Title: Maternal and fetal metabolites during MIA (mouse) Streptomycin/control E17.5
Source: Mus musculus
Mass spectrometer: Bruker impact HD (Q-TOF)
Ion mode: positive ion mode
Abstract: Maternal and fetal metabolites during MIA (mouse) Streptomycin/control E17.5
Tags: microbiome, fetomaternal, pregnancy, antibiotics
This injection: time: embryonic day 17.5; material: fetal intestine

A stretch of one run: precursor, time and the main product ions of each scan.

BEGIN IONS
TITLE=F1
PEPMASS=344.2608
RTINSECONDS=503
87.027 10
95.085 11
97.106 12
106.085 9
108.050 11
184.072 52
193.032 9
258.972 11
264.268 40
265.267 10
277.972 11
304.680 9
327.237 10
344.264 100
END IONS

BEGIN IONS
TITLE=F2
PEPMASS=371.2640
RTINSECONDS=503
109.099 14
141.027 11
198.966 13
216.978 22
257.066 10
257.159 11
264.271 20
265.274 12
282.173 12
307.153 13
342.306 11
362.256 24
369.214 14
371.263 100
END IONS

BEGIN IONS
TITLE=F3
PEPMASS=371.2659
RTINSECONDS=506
86.097 15
181.030 10
196.977 9
251.057 9
258.035 20
264.271 13
280.268 9
310.285 11
322.804 10
324.826 10
327.188 9
354.285 12
362.258 38
371.267 100
END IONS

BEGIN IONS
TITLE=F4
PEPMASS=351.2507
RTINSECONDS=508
85.103 6
92.060 4
109.095 4
184.074 100
264.270 43
265.273 15
308.242 4
314.952 5
343.286 50
343.787 17
349.177 10
351.251 98
END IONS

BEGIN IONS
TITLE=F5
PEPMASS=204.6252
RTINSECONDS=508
101.978 5
112.992 11
120.098 13
121.104 12
131.002 24
135.120 8
146.986 9
149.010 45
167.020 22
171.089 15
175.998 8
188.961 6
193.065 9
193.118 100
END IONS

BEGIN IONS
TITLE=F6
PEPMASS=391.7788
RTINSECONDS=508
139.031 8
145.976 9
177.165 9
184.073 24
264.279 13
285.102 8
362.770 20
371.265 100
371.765 46
372.267 14
376.194 12
380.269 52
389.286 15
391.782 9
END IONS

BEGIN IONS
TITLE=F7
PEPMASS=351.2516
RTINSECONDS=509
86.096 7
153.067 3
184.073 54
185.078 6
264.271 40
265.270 5
324.224 3
331.302 3
343.288 19
343.795 10
348.738 5
349.251 5
349.295 3
351.251 100
END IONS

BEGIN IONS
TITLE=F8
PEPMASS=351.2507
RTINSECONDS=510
125.004 4
184.032 6
184.074 66
239.237 5
256.266 3
264.268 29
265.273 9
318.997 4
331.184 4
343.287 20
343.788 15
349.191 5
349.238 4
351.250 100
END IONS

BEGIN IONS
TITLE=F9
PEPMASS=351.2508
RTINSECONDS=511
184.074 100
256.261 5
264.268 75
265.272 10
343.286 30
343.789 15
349.181 5
349.285 4
351.253 86
END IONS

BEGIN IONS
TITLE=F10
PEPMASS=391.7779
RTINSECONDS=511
77.037 13
180.960 33
184.076 18
216.983 29
257.134 16
264.263 18
322.140 15
362.254 27
362.760 19
371.264 91
371.764 19
380.268 100
380.774 30
389.276 40
END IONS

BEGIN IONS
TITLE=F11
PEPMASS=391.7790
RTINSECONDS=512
180.959 27
198.970 13
215.043 10
216.979 12
264.277 15
330.235 10
362.265 29
371.268 100
371.766 43
380.270 70
380.774 29
381.273 11
388.703 9
389.271 32
END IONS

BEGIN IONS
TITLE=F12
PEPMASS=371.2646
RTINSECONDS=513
180.956 13
184.236 14
191.148 11
198.973 14
216.972 14
262.031 10
265.274 9
282.904 9
300.280 9
325.993 9
344.145 10
349.054 8
362.263 11
371.269 100
END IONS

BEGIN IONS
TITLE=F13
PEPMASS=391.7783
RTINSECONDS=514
134.997 7
149.023 7
162.948 9
163.148 7
180.957 21
216.979 16
264.270 23
362.764 21
371.267 100
371.763 33
380.271 59
380.771 22
389.273 18
391.782 10
END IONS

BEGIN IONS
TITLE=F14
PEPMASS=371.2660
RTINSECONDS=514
180.958 15
198.971 52
240.027 15
261.148 12
264.269 18
297.690 11
305.103 11
310.181 13
332.398 12
335.097 11
350.756 13
352.687 14
369.257 12
371.268 100
END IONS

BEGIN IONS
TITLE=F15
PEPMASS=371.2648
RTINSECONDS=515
86.102 49
95.050 46
136.934 51
180.956 51
184.074 79
253.146 43
257.235 46
262.110 47
264.267 51
352.328 43
362.263 83
362.766 75
369.302 63
371.266 100
END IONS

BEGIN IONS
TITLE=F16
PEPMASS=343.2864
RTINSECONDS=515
91.055 11
125.000 25
133.053 10
148.902 10
165.122 12
184.074 87
205.990 13
250.087 18
264.268 100
265.280 22
266.204 10
298.245 11
341.226 18
341.263 15
END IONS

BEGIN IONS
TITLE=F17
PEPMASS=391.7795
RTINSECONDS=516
104.109 9
164.146 7
202.964 7
216.973 10
258.046 9
362.266 37
362.771 7
371.261 100
371.771 17
372.271 13
380.269 53
380.770 35
381.269 7
389.273 10
END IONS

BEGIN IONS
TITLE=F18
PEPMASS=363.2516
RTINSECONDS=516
156.041 13
196.990 16
203.136 13
242.126 10
258.853 11
295.928 11
298.298 11
307.941 9
322.194 10
323.199 10
331.205 12
343.224 13
361.175 36
363.250 100
END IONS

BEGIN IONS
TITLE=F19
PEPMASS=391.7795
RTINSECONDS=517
155.013 13
180.954 8
198.969 20
258.043 16
264.271 9
268.967 8
362.266 12
362.767 8
371.265 100
371.767 14
380.271 38
380.769 12
389.277 8
390.278 8
END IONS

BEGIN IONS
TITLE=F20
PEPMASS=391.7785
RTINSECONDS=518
149.020 17
180.959 12
198.968 14
264.274 29
298.237 11
362.258 25
363.236 10
371.267 100
371.769 35
380.272 94
380.775 22
389.270 12
390.278 11
391.779 14
END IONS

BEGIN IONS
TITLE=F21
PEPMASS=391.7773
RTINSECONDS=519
180.955 28
198.965 18
216.974 42
248.149 16
258.040 17
265.271 17
362.257 25
371.267 100
371.775 50
372.275 18
380.270 68
380.768 37
389.249 28
389.277 31
END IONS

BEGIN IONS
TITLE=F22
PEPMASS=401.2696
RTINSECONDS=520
145.100 10
184.075 14
269.232 9
312.258 9
339.225 18
379.246 12
379.765 14
381.747 12
389.257 29
389.755 18
390.254 13
398.767 17
399.306 43
401.268 100
END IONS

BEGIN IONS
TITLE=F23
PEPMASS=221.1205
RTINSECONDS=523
91.054 8
131.003 8
133.104 9
142.043 10
149.009 13
152.045 7
167.024 10
168.026 8
171.024 11
176.078 11
184.087 9
193.103 10
203.102 7
221.120 100
END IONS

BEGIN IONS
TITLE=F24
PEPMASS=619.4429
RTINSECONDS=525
125.002 3
229.953 3
241.116 3
268.984 3
331.924 3
401.272 4
434.222 3
478.327 3
502.334 4
573.136 4
575.355 3
584.653 4
602.033 3
619.441 100
END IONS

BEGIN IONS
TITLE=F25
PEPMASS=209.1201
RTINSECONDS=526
93.074 8
97.064 6
119.090 10
131.002 33
133.103 13
143.997 9
149.012 35
157.104 6
167.021 32
168.106 6
181.105 14
200.113 10
206.154 8
209.119 100
END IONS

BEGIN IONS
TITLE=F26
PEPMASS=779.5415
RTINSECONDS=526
184.073 20
398.261 12
398.759 5
401.267 100
402.269 20
587.394 4
587.901 5
END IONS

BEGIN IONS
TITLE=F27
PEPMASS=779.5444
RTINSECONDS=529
184.074 57
401.267 100
402.270 22
END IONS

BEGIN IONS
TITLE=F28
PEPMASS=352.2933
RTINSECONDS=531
82.064 6
95.084 13
124.990 7
179.142 5
184.073 100
185.075 7
245.226 16
256.264 9
263.235 18
264.270 86
265.270 26
331.302 6
343.275 10
343.784 13
END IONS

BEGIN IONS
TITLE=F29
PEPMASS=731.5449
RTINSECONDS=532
184.074 100
185.076 5
377.266 43
378.272 7
731.551 8
END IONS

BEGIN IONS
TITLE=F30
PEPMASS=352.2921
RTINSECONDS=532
86.096 7
109.101 11
119.924 7
125.002 6
184.071 82
257.259 5
263.241 8
264.223 8
264.270 100
265.274 10
309.096 6
343.280 12
343.795 16
344.419 6
END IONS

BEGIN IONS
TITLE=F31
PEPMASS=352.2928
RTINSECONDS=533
85.100 6
86.096 6
184.043 6
184.074 100
185.076 5
256.259 6
263.237 7
264.270 63
265.270 17
301.249 5
343.285 21
343.787 25
344.252 5
344.287 5
END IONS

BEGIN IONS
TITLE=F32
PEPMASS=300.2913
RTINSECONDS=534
97.099 8
135.118 13
153.094 10
165.132 7
175.037 7
186.103 9
187.996 9
215.091 9
231.086 7
272.295 23
282.283 20
285.169 10
298.343 12
300.292 100
END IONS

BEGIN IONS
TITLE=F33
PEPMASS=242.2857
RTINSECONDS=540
85.099 2
125.021 3
149.018 4
160.065 6
162.137 3
222.130 31
223.124 5
223.206 4
224.122 4
229.079 6
231.056 5
236.091 5
242.285 100
END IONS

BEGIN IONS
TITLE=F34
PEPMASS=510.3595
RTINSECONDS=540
184.077 18
362.762 45
369.334 76
370.336 21
371.262 62
371.765 59
372.271 15
376.979 11
380.272 54
380.781 13
392.280 15
479.773 17
492.342 14
510.356 100
END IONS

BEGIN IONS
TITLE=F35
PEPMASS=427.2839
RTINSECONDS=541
97.050 9
179.971 9
201.064 8
206.050 8
224.078 9
256.945 10
293.149 9
322.204 8
343.187 9
363.163 8
397.261 9
400.255 9
417.205 8
427.285 100
END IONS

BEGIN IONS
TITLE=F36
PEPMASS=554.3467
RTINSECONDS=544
106.052 20
184.067 13
313.016 12
331.207 11
369.341 100
370.338 38
382.324 19
449.301 16
450.307 31
451.303 11
488.148 11
527.998 18
552.404 13
554.340 51
END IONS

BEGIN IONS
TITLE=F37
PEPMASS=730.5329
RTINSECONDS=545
124.999 6
184.074 100
274.090 4
727.560 4
730.532 17
END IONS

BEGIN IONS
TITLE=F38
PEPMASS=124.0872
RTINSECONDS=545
80.051 18
96.043 10
96.895 14
111.039 27
115.947 11
124.084 100
END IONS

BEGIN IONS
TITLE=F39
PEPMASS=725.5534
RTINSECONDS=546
146.979 13
184.074 100
264.270 29
274.088 27
292.100 11
361.273 25
364.260 15
520.519 13
542.487 34
543.496 17
666.480 46
722.550 28
723.050 12
725.558 98
END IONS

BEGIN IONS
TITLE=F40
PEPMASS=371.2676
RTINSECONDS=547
118.921 13
133.099 11
135.919 9
177.997 12
216.977 11
239.143 9
257.155 9
258.034 11
264.264 22
330.202 9
362.264 10
362.762 13
369.342 17
371.268 100
END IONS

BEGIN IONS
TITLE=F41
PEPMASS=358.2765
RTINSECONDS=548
95.089 9
166.989 16
172.949 12
290.130 10
295.250 12
296.293 11
298.302 9
312.274 14
333.282 10
336.161 13
338.327 9
341.065 10
356.343 14
358.277 100
END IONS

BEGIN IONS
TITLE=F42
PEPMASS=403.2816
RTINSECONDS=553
133.107 3
184.070 5
260.164 4
293.155 4
298.261 5
333.192 5
354.378 4
372.231 4
380.748 4
381.252 4
390.260 6
400.772 8
401.274 11
403.283 100
END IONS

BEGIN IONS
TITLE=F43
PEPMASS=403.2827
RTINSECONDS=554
109.101 8
113.143 11
124.997 8
184.074 49
210.106 11
234.088 9
258.003 8
296.146 8
371.251 14
380.249 13
389.257 18
390.265 15
401.282 9
403.282 100
END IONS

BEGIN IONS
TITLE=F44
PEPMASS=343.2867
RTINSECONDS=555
80.053 11
82.070 12
86.095 9
163.078 15
184.073 100
185.078 24
224.173 9
232.875 11
256.264 15
264.271 33
266.271 11
301.140 17
319.903 9
321.042 9
END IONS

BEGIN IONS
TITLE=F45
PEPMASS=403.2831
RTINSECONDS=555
124.995 17
160.009 16
184.072 41
294.149 20
298.255 18
318.184 19
371.743 21
382.956 18
384.258 17
389.260 100
389.754 21
390.759 20
401.279 35
403.278 52
END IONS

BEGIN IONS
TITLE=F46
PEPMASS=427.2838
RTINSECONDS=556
83.087 6
117.963 7
137.125 6
175.151 8
183.032 8
207.136 6
285.134 6
299.070 6
306.121 8
330.204 6
357.212 9
367.190 12
424.721 8
427.284 100
END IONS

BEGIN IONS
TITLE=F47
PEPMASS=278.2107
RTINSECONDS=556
84.957 10
134.040 15
141.076 12
150.058 7
151.063 63
152.069 8
166.086 31
173.010 13
174.902 8
176.978 7
189.163 9
207.115 6
273.136 10
278.208 100
END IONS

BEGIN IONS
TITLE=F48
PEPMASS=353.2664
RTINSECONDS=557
95.084 4
125.000 14
184.073 60
203.022 4
235.958 4
264.272 53
265.269 13
313.964 4
329.163 4
343.289 18
343.787 12
344.291 9
351.233 37
353.265 100
END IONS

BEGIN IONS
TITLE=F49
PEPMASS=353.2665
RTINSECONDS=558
82.064 5
184.073 54
239.236 4
264.270 43
265.269 14
300.669 5
329.171 5
343.295 6
343.787 15
344.303 4
351.231 100
353.268 90
END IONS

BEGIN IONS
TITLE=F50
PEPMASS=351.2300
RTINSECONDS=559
91.053 5
105.068 6
184.073 23
256.264 3
264.270 15
265.270 3
313.204 6
331.216 12
331.312 4
343.284 5
343.795 4
349.200 4
349.244 4
351.229 100
END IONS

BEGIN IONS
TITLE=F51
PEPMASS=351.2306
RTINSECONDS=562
93.070 8
124.999 8
184.039 6
184.073 95
220.887 5
257.110 7
264.271 49
265.272 9
339.228 5
343.227 10
343.289 10
343.785 6
349.196 8
351.228 100
END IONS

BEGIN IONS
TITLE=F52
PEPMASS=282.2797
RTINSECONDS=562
83.086 10
95.085 7
122.109 8
125.129 7
128.112 7
139.109 12
143.105 6
156.143 6
180.169 7
191.183 6
220.108 6
265.205 6
265.250 30
282.282 100
END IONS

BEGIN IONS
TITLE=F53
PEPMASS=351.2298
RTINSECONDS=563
86.094 7
184.074 100
185.079 9
256.269 10
264.269 58
265.271 5
285.096 4
343.288 18
343.791 13
351.229 32
END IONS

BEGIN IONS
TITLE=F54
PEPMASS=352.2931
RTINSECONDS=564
121.097 6
125.000 30
184.074 100
185.078 10
224.175 6
256.277 7
264.238 6
264.270 67
265.277 11
266.283 9
293.190 6
343.289 12
343.800 9
350.218 7
END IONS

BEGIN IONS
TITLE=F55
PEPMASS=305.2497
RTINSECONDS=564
93.069 11
95.084 7
117.071 7
119.085 10
121.102 14
171.118 7
189.165 7
217.176 7
221.155 13
222.162 9
223.164 9
269.222 7
287.236 11
305.249 100
END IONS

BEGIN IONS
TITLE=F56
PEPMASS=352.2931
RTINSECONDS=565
83.084 6
96.080 6
124.995 9
141.040 7
166.062 7
177.165 6
184.036 7
184.074 100
187.078 7
256.253 6
264.269 83
265.269 10
343.159 6
343.280 31
END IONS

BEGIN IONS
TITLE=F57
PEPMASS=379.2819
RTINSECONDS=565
107.084 26
111.106 12
145.105 12
184.075 15
189.168 21
205.197 31
271.246 23
289.251 33
290.258 14
337.241 12
343.190 33
361.205 18
377.293 27
379.281 100
END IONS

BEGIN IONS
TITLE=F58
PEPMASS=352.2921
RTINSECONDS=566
82.063 4
85.101 4
124.997 4
184.074 100
264.271 49
265.267 9
311.211 4
311.252 5
313.284 5
343.289 42
343.787 23
344.285 5
350.220 8
END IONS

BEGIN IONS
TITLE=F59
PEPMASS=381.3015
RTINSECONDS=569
95.089 9
143.004 10
187.146 12
198.141 10
205.197 11
271.244 19
289.240 9
289.262 10
309.126 12
334.177 9
343.185 13
361.205 14
379.215 10
379.282 100
END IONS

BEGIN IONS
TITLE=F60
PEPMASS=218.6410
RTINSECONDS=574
81.069 8
95.086 11
131.000 40
137.011 11
149.011 43
167.022 19
171.935 10
185.041 9
187.122 9
198.127 18
203.912 15
207.133 100
216.142 17
217.104 28
END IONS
